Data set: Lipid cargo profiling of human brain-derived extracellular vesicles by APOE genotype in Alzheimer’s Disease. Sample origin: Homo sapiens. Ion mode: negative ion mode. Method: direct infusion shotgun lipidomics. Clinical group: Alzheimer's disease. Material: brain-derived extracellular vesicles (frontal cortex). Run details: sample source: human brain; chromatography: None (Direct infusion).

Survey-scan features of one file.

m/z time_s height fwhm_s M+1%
715.569 182 2.4e4 7 -
556.305 182 2.1e4 6 -
759.941 182 3.2e4 5 -
827.561 182 2.6e4 7 -
807.502 182 2.5e4 5 -
650.368 182 1.7e4 6 -
892.646 184 2.8e4 8 -
865.576 184 2.6e4 6 -
842.628 184 2.4e4 3 -
560.591 185 3.9e4 27 -
820.933 185 3.0e4 6 -
836.397 185 2.9e4 4 -
726.481 185 2.7e4 6 -
893.537 185 2.5e4 10 -
927.938 185 2.5e4 6 -
700.501 185 2.3e4 12 -
748.501 185 2.0e4 3 -
610.958 185 1.7e4 5 -
710.471 185 3.1e4 9 -
756.518 185 2.3e4 3 -
758.954 185 2.2e4 9 -
588.956 185 2.1e4 5 -
559.142 185 2.1e4 6 -
561.108 185 2.0e4 6 -
876.877 186 2.7e4 8 -
760.550 186 2.5e4 8 -
591.403 186 1.7e4 7 -
920.925 187 2.4e4 8 -
581.435 188 3.0e4 3 -
910.465 188 2.8e4 6 -
902.954 188 2.7e4 11 -
954.928 188 2.3e4 7 -
668.576 188 2.1e4 6 -
720.940 188 3.4e4 10 -
819.553 188 2.2e4 3 -
819.518 188 2.0e4 3 -
908.926 189 4.1e4 8 -
915.643 189 2.3e4 6 -
619.416 190 1.3e5 3 56
840.577 190 1.2e5 2 -
751.543 190 1.1e5 3 -
786.567 190 1.1e5 4 -
559.953 190 9.9e4 10 -
745.503 190 9.8e4 2 -
934.666 190 8.4e4 3 50
711.981 190 7.5e4 3 -
949.530 190 7.2e4 4 -
859.531 190 5.4e4 6 -
900.526 190 4.7e4 4 -
857.541 190 4.7e4 2 -
736.989 190 4.6e4 7 -
835.568 190 4.6e4 4 -
748.501 190 4.6e4 5 -
622.373 190 4.4e4 10 -
700.501 190 4.3e4 4 -
715.004 190 4.3e4 3 -
762.506 190 4.0e4 12 -
875.930 190 4.0e4 8 -
861.946 190 3.9e4 5 -
821.518 190 3.8e4 12 -
873.679 190 3.7e4 7 -
892.645 190 3.5e4 4 -
701.495 190 3.4e4 5 -
807.552 190 3.3e4 7 -
818.582 190 3.3e4 12 -
740.983 190 3.2e4 9 -
594.379 190 3.1e4 3 -
723.479 191 8.3e4 3 -
739.004 191 5.3e4 4 -
699.980 191 3.9e4 9 -
753.505 191 3.1e4 15 -
611.096 191 3.0e4 16 -
617.948 191 2.5e4 6 -
690.946 191 2.5e4 5 -
959.869 191 2.5e4 9 -
594.963 191 2.4e4 10 -
624.954 191 2.3e4 7 -
752.850 192 2.6e4 4 -
874.941 192 2.6e4 4 -
890.954 193 1.9e4 6 -
920.925 194 3.5e4 4 -
939.837 194 2.9e4 16 -
588.956 194 2.4e4 4 -
726.964 194 2.7e4 6 -
828.936 194 2.2e4 3 -
559.142 194 2.2e4 5 -
610.958 194 2.0e4 4 -
909.873 194 1.9e4 6 -
680.576 196 1.3e5 5 -
845.567 196 1.2e5 6 -
699.498 196 1.2e5 3 -
826.491 196 1.2e5 3 -
852.577 196 1.2e5 3 59
723.480 196 1.2e5 3 -
913.583 196 1.2e5 5 -
794.951 196 1.2e5 6 -
797.566 196 1.2e5 9 -
711.479 196 1.1e5 4 -
876.625 196 1.1e5 4 -
762.567 196 1.1e5 3 -
